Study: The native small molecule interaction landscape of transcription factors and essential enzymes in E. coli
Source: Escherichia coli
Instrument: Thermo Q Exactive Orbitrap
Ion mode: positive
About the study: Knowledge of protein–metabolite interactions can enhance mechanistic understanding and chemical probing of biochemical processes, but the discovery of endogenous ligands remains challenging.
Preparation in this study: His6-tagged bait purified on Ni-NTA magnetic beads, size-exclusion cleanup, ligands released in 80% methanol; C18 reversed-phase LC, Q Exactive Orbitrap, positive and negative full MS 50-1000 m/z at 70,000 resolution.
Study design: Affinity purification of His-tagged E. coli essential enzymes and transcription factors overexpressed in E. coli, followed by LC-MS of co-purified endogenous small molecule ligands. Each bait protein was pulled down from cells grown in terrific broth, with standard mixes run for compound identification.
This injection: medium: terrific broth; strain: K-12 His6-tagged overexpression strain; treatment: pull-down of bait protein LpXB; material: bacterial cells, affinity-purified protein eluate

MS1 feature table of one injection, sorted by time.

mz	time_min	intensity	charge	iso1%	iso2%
240.854	1.93	5.3e4	-	-	-
282.839	1.95	7.3e4	-	-	-
434.829	1.95	6.1e4	-	-	-
176.875	1.95	6.1e4	-	-	-
319.188	1.95	5.3e4	-	-	-
496.829	1.95	5.0e4	-	-	-
306.826	1.95	4.5e4	-	-	-
624.775	1.95	3.7e4	-	-	-
473.970	1.97	6.2e4	-	-	-
318.008	1.97	5.4e4	-	-	-
240.885	1.97	4.3e4	-	-	-
202.891	1.97	4.2e4	-	-	-
1391.371	1.97	3.5e4	-	-	-
186.917	1.99	1.1e5	-	-	-
322.831	1.99	6.9e4	-	-	-
328.864	1.99	6.1e4	-	-	-
200.862	1.99	6.0e4	-	-	-
308.855	1.99	5.2e4	-	-	-
518.811	2.01	4.5e4	-	-	-
412.847	2.01	4.2e4	-	-	-
158.076	2.01	3.2e4	-	-	-
140.083	2.05	5.0e4	-	-	-
204.251	2.08	6.0e4	-	-	-
326.858	2.10	5.7e4	-	-	-
224.257	2.10	4.4e4	-	-	-
659.969	2.12	2.8e4	-	-	-
126.127	2.14	1.0e5	-	-	-
469.147	2.14	2.9e4	-	-	-
476.007	2.20	3.4e4	-	-	-
158.986	2.20	2.9e4	-	-	-
155.154	2.23	9.9e4	-	-	-
155.920	2.23	7.7e4	-	-	-
367.148	2.23	3.7e4	-	-	-
158.076	2.25	3.5e4	-	-	-
117.959	2.27	4.1e4	-	-	-
403.176	2.27	3.9e4	-	-	-
247.071	2.27	3.4e4	-	-	-
322.171	2.29	3.9e4	-	-	-
200.862	2.29	3.6e4	-	-	-
513.962	2.33	4.6e4	-	-	-
